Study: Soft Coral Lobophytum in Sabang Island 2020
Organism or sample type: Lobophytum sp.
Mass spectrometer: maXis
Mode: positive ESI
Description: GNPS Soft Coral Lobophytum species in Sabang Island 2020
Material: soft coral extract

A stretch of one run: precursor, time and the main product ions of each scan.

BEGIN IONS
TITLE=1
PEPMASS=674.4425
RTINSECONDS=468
147.092 6
175.089 5
256.174 22
297.171 10
315.184 11
339.182 19
340.189 13
341.198 100
342.203 20
343.213 9
353.198 6
355.179 17
355.215 14
356.182 11
356.217 8
357.194 21
359.209 13
371.174 13
373.188 7
562.459 6
671.424 20
672.412 11
END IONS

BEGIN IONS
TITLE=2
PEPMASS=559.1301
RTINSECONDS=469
107.052 2
133.076 2
159.059 1
173.110 2
175.091 1
185.073 1
199.127 2
223.044 2
224.045 1
225.028 4
226.027 3
286.998 2
301.041 2
343.171 1
357.065 3
358.058 1
359.243 1
429.291 2
457.282 4
459.306 2
557.373 2
559.129 100
END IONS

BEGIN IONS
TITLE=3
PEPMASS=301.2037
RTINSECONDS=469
93.035 50
95.016 42
95.052 44
105.038 61
107.054 55
109.071 37
119.057 80
121.072 69
131.059 61
133.073 60
135.053 38
145.076 100
147.055 36
147.090 38
149.071 63
157.077 84
159.092 92
161.073 57
163.088 62
171.093 36
173.072 40
175.089 78
END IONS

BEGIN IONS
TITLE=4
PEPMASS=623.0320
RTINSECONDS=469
269.922 4
289.928 6
329.945 3
331.943 9
333.155 4
339.185 5
351.950 5
353.945 5
373.956 4
393.964 18
413.971 9
415.965 10
455.982 14
457.978 5
475.990 18
477.986 29
478.984 4
540.004 78
541.008 9
558.014 27
581.433 4
623.031 100
END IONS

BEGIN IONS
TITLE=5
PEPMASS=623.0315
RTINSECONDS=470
269.923 4
287.933 4
289.931 6
290.914 4
331.942 9
339.180 6
351.951 8
353.949 5
373.955 4
393.963 20
395.958 4
413.970 13
415.966 12
455.983 18
457.978 6
475.990 20
477.985 34
540.004 89
541.005 8
558.014 28
621.382 4
623.031 100
END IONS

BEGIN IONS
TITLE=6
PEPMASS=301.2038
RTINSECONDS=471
93.036 83
95.016 44
105.038 76
107.054 80
109.034 48
109.070 51
119.057 68
121.072 88
131.058 54
133.074 78
135.089 55
145.075 97
147.091 58
149.070 85
157.077 91
159.092 83
161.071 80
161.108 50
163.087 100
175.089 81
185.111 54
199.127 50
END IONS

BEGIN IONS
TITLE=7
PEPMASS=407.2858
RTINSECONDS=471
98.952 78
154.985 100
339.212 11
360.317 4
END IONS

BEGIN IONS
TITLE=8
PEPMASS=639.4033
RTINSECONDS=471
323.188 5
324.193 4
325.203 100
326.207 22
639.402 19
END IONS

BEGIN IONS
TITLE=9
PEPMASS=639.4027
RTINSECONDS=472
323.187 10
324.193 6
325.203 100
326.207 22
639.402 17
END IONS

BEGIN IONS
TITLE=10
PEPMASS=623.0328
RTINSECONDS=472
289.929 5
291.925 3
331.944 9
351.951 6
373.957 4
393.963 19
395.961 4
413.970 11
415.967 11
455.985 15
457.980 5
475.990 16
477.985 26
540.004 72
541.008 9
558.014 25
559.021 4
621.395 6
623.032 100
END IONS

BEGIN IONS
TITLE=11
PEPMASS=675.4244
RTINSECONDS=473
339.182 8
341.199 100
342.202 24
343.212 7
355.179 9
357.196 9
359.210 4
371.174 6
672.399 5
673.410 14
675.419 10
END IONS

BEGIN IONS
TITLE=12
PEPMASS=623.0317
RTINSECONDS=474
287.935 4
289.931 7
290.916 5
311.935 4
331.942 9
351.950 7
393.962 20
413.968 13
415.966 11
455.983 15
457.977 5
475.990 15
477.985 35
540.004 87
541.007 10
558.015 30
621.391 5
623.032 100
END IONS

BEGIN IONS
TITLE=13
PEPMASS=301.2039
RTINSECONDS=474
81.034 50
91.019 37
93.037 54
105.039 71
107.054 45
109.071 40
119.056 47
121.072 56
131.058 40
133.074 54
135.089 36
143.059 70
145.074 56
149.071 60
157.076 40
159.093 85
161.072 60
163.088 84
171.093 36
173.109 46
175.088 100
185.111 35
END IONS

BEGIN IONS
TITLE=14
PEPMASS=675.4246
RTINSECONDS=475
311.152 7
317.160 9
329.197 5
339.182 19
340.187 12
341.199 100
342.202 22
343.213 21
355.177 20
355.216 11
356.183 9
356.224 5
357.197 15
359.209 14
371.175 14
372.179 7
373.192 7
657.427 6
672.403 7
672.430 9
673.411 37
675.422 37
END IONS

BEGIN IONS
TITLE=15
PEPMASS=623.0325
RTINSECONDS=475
289.930 6
331.942 10
333.937 4
351.950 8
353.948 7
373.956 6
393.962 20
413.969 14
415.964 13
455.983 18
457.979 6
475.990 20
477.985 35
478.984 5
540.004 88
541.004 9
558.016 28
621.385 4
623.032 100
END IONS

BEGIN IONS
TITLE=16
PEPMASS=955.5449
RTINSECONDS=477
109.073 1
184.050 1
185.031 1
334.237 1
339.180 1
341.199 1
347.086 1
355.211 1
357.192 1
365.091 1
517.270 1
639.402 1
640.410 1
641.417 1
679.331 11
680.336 5
681.341 2
793.488 1
952.611 1
953.570 1
953.638 1
955.543 100
END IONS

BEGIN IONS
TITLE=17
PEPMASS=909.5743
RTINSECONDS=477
104.076 3
132.074 2
184.049 2
207.975 2
390.024 3
413.225 1
431.302 2
441.219 2
459.301 16
460.306 6
473.244 7
501.239 6
657.353 1
849.549 7
850.555 5
851.564 5
852.563 3
853.573 2
905.522 10
906.532 15
907.531 8
909.575 100
END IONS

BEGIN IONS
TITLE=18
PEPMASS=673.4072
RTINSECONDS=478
188.058 7
193.099 6
213.070 32
214.073 5
231.081 6
255.120 17
339.148 5
339.185 19
340.190 100
341.196 46
342.198 6
343.216 6
355.176 11
355.213 10
356.186 44
357.193 30
371.175 9
546.521 6
671.399 12
671.426 11
671.505 8
673.409 52
END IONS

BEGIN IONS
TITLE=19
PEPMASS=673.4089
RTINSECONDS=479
187.052 6
193.102 8
213.071 43
214.073 4
255.120 23
327.185 7
339.181 25
340.191 100
341.196 50
342.201 9
343.208 5
355.181 14
355.214 17
356.186 58
357.192 37
358.197 5
359.209 5
371.176 9
670.407 5
671.422 16
671.511 8
673.409 68
END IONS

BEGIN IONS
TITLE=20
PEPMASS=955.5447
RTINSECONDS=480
175.086 1
184.048 1
223.127 1
307.215 1
340.187 1
341.202 1
355.179 1
357.199 1
390.026 1
491.252 1
639.401 2
641.420 2
653.317 4
654.318 1
673.404 1
679.330 3
680.332 1
705.351 1
706.346 1
793.495 2
953.579 1
955.544 100
END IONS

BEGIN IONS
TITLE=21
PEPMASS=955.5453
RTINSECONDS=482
184.051 1
323.188 1
341.190 1
347.082 1
359.207 1
390.022 1
625.430 1
639.400 1
641.413 1
653.320 9
654.320 2
655.321 1
679.339 1
680.332 1
705.350 4
706.346 1
793.485 1
794.490 1
955.546 100
END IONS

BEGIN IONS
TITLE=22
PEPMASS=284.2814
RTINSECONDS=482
79.019 3
91.022 4
95.053 3
105.038 8
107.054 6
119.056 10
131.059 4
133.073 3
145.075 4
147.091 5
157.078 7
159.095 3
161.073 4
161.108 3
171.091 4
173.112 5
175.088 4
175.126 3
183.093 3
185.110 5
240.252 3
284.281 100
END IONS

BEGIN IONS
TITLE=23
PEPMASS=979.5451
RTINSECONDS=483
169.077 1
184.052 2
339.184 1
373.190 1
405.130 2
451.247 1
515.252 1
516.258 1
543.302 1
677.312 6
678.314 2
701.419 1
705.347 5
706.351 2
817.493 1
818.514 1
975.631 1
976.623 1
976.733 1
977.607 1
977.670 2
979.545 100
END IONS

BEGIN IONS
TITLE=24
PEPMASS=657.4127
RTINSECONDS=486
255.118 7
323.188 7
325.166 12
325.202 8
338.175 9
339.184 34
340.189 25
341.199 100
342.203 19
343.214 21
353.198 8
355.179 42
356.182 13
357.195 33
371.173 9
373.195 7
534.516 7
654.411 12
654.568 28
655.399 49
655.568 16
657.413 96
END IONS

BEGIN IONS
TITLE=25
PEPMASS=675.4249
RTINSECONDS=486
193.100 11
299.152 11
317.161 13
327.183 13
339.182 34
340.184 14
341.199 72
342.203 20
343.213 52
355.179 35
355.216 28
356.187 100
357.193 72
358.198 19
359.210 20
371.174 30
373.189 18
530.519 13
547.518 14
672.428 23
673.411 64
675.430 55
END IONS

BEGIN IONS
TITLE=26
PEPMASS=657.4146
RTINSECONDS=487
231.081 4
310.179 4
325.167 6
338.174 5
339.181 24
340.191 11
341.198 100
342.204 20
343.208 7
353.199 5
355.177 29
356.183 6
357.194 14
359.208 5
371.174 9
373.188 6
654.569 12
655.400 25
655.569 8
657.414 73
END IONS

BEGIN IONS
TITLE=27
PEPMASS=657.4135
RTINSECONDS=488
84.993 5
107.054 5
310.179 6
323.186 5
325.165 6
325.200 5
338.174 5
339.182 16
340.187 8
341.199 100
342.201 22
343.211 10
353.202 8
355.181 20
357.193 13
369.196 5
371.174 5
373.188 5
654.569 15
655.411 21
655.573 6
657.414 71
END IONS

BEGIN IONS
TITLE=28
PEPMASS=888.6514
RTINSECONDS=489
104.076 48
184.052 40
280.250 5
350.026 6
368.042 5
482.359 31
483.352 8
502.492 12
503.501 5
510.391 28
511.393 12
518.492 7
520.504 20
521.510 6
522.506 5
572.345 5
701.614 11
702.609 9
870.638 10
871.629 8
886.628 7
888.650 100
END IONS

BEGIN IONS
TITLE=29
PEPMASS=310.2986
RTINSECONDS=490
69.029 3
72.008 54
73.011 4
95.051 3
97.067 6
100.043 13
102.059 5
110.072 3
114.061 20
128.079 18
142.095 19
156.112 11
170.130 10
184.145 7
184.864 3
198.164 7
212.182 3
218.849 4
256.250 5
268.244 4
268.286 9
310.299 100
END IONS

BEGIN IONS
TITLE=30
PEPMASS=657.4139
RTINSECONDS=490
145.037 7
255.123 7
325.202 8
326.170 7
327.184 8
339.183 35
340.188 18
341.199 57
342.206 12
343.216 9
353.200 12
355.180 27
356.186 10
357.194 19
359.211 10
369.191 9
371.177 13
373.192 9
654.570 39
655.413 38
655.572 25
657.414 100
END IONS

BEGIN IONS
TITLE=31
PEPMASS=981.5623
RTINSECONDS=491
184.053 1
257.139 1
327.176 1
347.086 1
365.099 1
517.277 1
623.396 1
631.465 1
669.381 1
679.333 8
680.333 3
681.334 1
705.348 2
706.358 1
819.513 1
821.503 1
978.645 1
979.550 1
979.636 1
979.671 1
981.563 100
END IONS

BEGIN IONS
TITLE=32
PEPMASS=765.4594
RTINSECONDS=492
184.052 44
185.055 2
428.368 4
429.371 2
489.244 16
490.247 4
517.276 11
518.278 4
581.475 2
765.458 100
END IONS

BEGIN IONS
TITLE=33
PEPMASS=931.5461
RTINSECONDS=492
135.090 4
184.052 9
189.107 4
341.201 3
368.048 4
463.254 4
566.551 17
567.559 6
613.438 4
655.332 5
656.335 3
667.590 4
679.331 7
765.462 8
766.464 3
769.483 4
873.545 3
928.558 5
928.636 5
929.560 6
929.632 5
931.546 100
END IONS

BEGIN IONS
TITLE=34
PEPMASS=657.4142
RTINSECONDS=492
84.994 19
311.183 17
325.166 17
325.204 17
327.184 16
339.185 76
340.189 36
341.197 80
342.202 17
343.216 15
355.178 71
356.181 27
357.198 38
369.195 32
371.177 27
371.202 26
373.192 16
516.515 13
654.567 73
655.418 82
655.574 43
657.413 100
END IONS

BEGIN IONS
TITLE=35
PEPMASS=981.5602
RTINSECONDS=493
333.236 1
679.332 9
680.335 3
681.336 1
705.347 4
706.349 1
819.506 1
981.561 100
END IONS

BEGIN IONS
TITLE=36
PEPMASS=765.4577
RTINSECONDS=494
184.051 100
428.366 13
489.242 11
517.279 6
762.582 5
763.497 6
765.459 54
END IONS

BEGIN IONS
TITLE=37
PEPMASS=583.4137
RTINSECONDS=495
107.055 49
119.057 58
121.072 56
131.058 60
133.074 56
143.059 55
145.075 45
157.077 100
159.092 41
169.078 39
171.094 42
173.110 97
183.094 50
185.109 35
195.096 62
197.112 40
199.127 32
209.113 53
221.116 49
223.130 37
235.128 31
249.149 37
END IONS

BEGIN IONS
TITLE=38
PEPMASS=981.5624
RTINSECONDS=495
184.048 3
189.104 1
204.052 1
237.115 2
267.190 2
368.139 2
387.208 2
623.391 2
644.449 2
675.432 2
677.373 2
679.338 5
680.343 2
705.350 2
706.358 2
795.567 2
819.524 2
977.648 2
978.673 2
979.655 3
979.789 2
981.560 100
END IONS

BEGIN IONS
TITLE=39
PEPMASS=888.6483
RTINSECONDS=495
104.075 44
105.079 6
184.052 26
264.251 5
368.040 6
463.252 5
464.351 5
482.357 32
483.359 9
502.495 6
503.496 4
510.391 27
511.387 6
518.494 5
520.507 17
701.611 16
702.623 6
870.618 8
871.579 4
885.709 5
886.615 7
888.651 100
END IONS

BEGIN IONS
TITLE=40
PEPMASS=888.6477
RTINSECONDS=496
104.075 62
184.052 32
280.251 5
350.034 5
482.355 36
483.355 12
502.496 6
503.500 5
510.389 20
511.391 6
518.490 6
520.506 14
521.512 6
544.312 9
701.608 19
702.613 8
870.596 7
870.648 10
871.639 7
885.630 5
886.623 8
888.646 100
END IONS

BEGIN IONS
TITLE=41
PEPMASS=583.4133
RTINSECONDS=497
105.037 90
107.056 91
119.056 79
121.073 100
133.075 47
135.086 40
145.075 43
147.091 42
157.076 70
159.094 71
169.078 47
171.096 60
175.128 44
183.096 71
185.110 62
211.129 57
225.146 65
251.161 52
269.165 82
580.491 49
581.402 50
583.408 82
END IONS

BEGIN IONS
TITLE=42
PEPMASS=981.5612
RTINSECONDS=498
165.072 1
173.108 1
177.111 1
197.112 2
341.201 1
343.223 1
357.199 1
439.361 1
505.251 1
653.312 2
653.377 1
654.313 1
679.332 2
731.359 2
732.371 3
940.594 1
977.647 2
978.582 1
978.677 1
979.581 1
979.670 3
981.561 100
END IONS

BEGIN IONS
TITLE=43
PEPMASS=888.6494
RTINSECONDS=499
104.076 61
105.079 6
121.072 4
184.051 42
264.255 5
350.028 4
368.036 9
482.357 39
483.358 9
502.500 8
503.499 4
510.390 29
511.391 11
520.511 26
521.512 7
572.350 6
701.605 23
702.616 6
870.638 11
885.705 4
886.597 10
888.651 100
END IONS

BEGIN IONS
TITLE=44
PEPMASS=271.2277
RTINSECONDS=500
79.019 21
81.035 50
91.020 43
93.037 43
95.053 50
105.038 82
107.054 89
109.070 54
119.056 100
121.072 51
131.058 25
133.074 74
135.090 49
145.075 40
147.091 54
149.107 19
159.093 46
161.108 28
173.110 28
187.126 23
201.143 15
215.161 15
END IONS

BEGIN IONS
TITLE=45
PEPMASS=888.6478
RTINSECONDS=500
104.075 55
105.077 5
184.052 26
207.978 4
311.248 4
375.279 4
482.352 27
483.361 9
492.380 4
502.491 6
510.389 25
511.390 8
520.512 13
521.511 4
544.311 5
701.614 18
702.610 6
870.628 8
871.648 7
884.709 5
886.608 11
888.648 100
END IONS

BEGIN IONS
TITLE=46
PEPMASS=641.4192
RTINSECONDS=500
262.239 10
264.254 16
280.251 12
324.192 7
325.204 13
327.222 6
339.184 11
341.198 23
342.203 7
353.197 11
355.179 16
357.193 47
358.199 8
388.197 5
500.480 25
501.481 6
502.492 20
518.489 22
519.492 11
520.505 17
639.403 29
641.417 100
END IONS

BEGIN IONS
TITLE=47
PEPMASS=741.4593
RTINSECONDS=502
121.073 2
135.088 2
159.092 2
184.052 47
307.216 5
313.261 3
317.202 2
331.170 2
355.174 2
428.367 3
491.258 29
492.262 5
555.493 6
613.557 3
614.562 2
739.618 2
741.457 100
END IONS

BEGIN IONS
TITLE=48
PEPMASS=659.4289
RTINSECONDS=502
145.073 9
309.169 8
310.178 7
311.184 8
325.204 9
339.182 25
340.186 12
341.198 44
342.199 12
343.216 14
355.180 18
356.182 11
357.195 16
358.197 7
359.212 14
371.174 11
373.193 10
638.412 7
656.422 29
656.552 8
657.420 54
659.430 100
END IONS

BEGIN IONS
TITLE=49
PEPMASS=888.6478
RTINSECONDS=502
104.075 42
105.078 7
184.051 29
309.231 5
368.043 7
482.357 33
483.359 8
492.375 4
502.492 6
510.389 22
511.391 6
518.492 6
520.511 19
521.509 10
701.609 21
702.613 12
870.641 12
871.591 4
871.643 4
872.636 4
886.595 19
888.649 100
END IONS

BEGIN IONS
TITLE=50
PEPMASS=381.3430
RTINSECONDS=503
81.034 20
95.053 37
105.039 51
107.053 25
109.071 17
117.039 19
123.088 13
131.058 24
133.075 45
135.089 17
143.060 13
145.075 100
147.093 55
157.077 30
159.092 98
160.094 14
161.109 23
173.111 48
185.113 14
213.146 14
339.184 14
381.344 71
END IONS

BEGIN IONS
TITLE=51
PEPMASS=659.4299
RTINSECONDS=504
147.091 11
267.197 18
309.170 15
310.175 10
327.185 10
339.184 36
340.188 18
341.199 100
342.205 17
343.178 13
343.213 22
355.181 25
356.181 15
357.198 21
358.197 13
359.210 10
371.177 19
373.187 16
656.429 27
656.547 13
657.416 81
659.429 84
END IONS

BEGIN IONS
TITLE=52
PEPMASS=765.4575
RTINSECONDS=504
184.051 100
185.054 7
428.366 13
762.499 8
762.589 4
763.496 22
765.464 12
END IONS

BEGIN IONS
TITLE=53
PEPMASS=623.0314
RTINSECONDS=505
269.924 3
287.935 4
289.932 5
331.942 9
333.940 4
339.181 4
351.950 6
353.947 4
393.962 17
395.958 4
413.970 9
415.965 10
455.981 15
457.976 4
475.990 15
477.985 32
478.984 4
540.004 73
541.009 7
558.014 25
623.032 100
END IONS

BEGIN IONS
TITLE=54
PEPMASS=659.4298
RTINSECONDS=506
107.054 6
147.092 7
159.094 6
267.195 8
327.179 10
327.214 7
339.183 21
341.198 100
342.203 32
343.211 16
355.178 22
356.180 9
357.193 19
358.197 8
359.214 8
371.176 18
373.189 8
613.413 6
656.429 12
656.560 6
657.419 51
659.428 44
END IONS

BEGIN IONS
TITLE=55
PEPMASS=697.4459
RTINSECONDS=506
353.200 80
354.203 16
637.423 100
638.426 45
639.429 12
697.446 19
END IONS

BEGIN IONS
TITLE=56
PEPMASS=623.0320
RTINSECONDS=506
289.932 4
331.943 7
351.951 7
353.944 4
393.964 14
395.960 4
413.970 10
415.967 11
455.984 16
457.978 4
475.989 16
477.985 29
540.004 79
541.006 9
558.015 28
623.031 100
END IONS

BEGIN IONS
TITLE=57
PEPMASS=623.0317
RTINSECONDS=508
125.963 5
289.931 5
290.916 5
331.943 12
339.183 11
351.950 5
353.945 4
393.962 24
395.957 4
413.970 13
415.966 13
455.985 17
457.979 6
475.990 24
477.986 36
540.004 88
541.009 8
558.015 28
620.411 7
620.913 4
621.410 5
623.032 100
END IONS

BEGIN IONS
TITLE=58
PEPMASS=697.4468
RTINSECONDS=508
109.068 7
149.072 7
341.206 6
342.204 6
353.200 100
354.203 14
355.181 22
359.217 7
367.217 7
368.222 5
375.241 9
383.211 6
395.181 5
626.429 5
637.422 95
638.427 44
639.432 14
694.469 10
694.570 6
695.386 16
695.466 13
697.452 30
END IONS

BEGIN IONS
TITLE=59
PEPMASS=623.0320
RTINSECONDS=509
289.930 6
309.207 11
331.943 10
337.167 6
339.184 13
351.950 8
373.957 5
393.963 20
413.970 14
415.967 14
455.983 18
457.981 6
475.990 19
477.986 33
540.004 92
541.008 10
558.017 29
559.017 5
620.411 17
620.912 13
621.410 7
623.032 100
END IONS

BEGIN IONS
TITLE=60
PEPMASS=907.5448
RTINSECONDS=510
104.076 1
132.073 1
184.057 1
207.977 1
313.264 1
314.265 1
365.096 1
538.512 1
625.418 1
651.299 3
652.303 1
659.360 7
660.370 3
661.371 1
745.504 1
746.482 1
851.553 1
904.683 1
904.766 1
905.528 1
905.604 1
907.545 100
END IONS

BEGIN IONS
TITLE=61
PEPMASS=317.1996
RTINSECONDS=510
81.034 41
105.038 84
107.054 61
119.056 100
121.072 45
131.059 59
133.073 92
135.053 35
135.091 39
145.075 74
147.055 37
147.092 43
149.070 37
157.075 47
159.092 67
161.072 97
169.078 39
171.092 61
173.110 58
183.096 38
199.128 36
201.107 34
END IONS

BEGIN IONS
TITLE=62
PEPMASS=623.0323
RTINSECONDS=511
269.922 4
289.931 5
290.915 4
309.207 73
310.210 14
331.943 10
337.167 20
338.172 6
351.951 8
353.946 4
393.962 17
413.969 12
415.965 12
455.983 16
457.976 5
475.989 18
477.985 32
540.003 80
541.009 10
558.015 27
620.412 5
623.032 100
END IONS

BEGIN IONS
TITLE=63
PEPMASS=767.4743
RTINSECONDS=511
147.092 1
184.051 24
185.055 1
259.192 1
331.220 1
333.233 2
491.258 15
492.260 4
493.267 1
517.274 11
518.278 3
765.501 2
767.474 100
END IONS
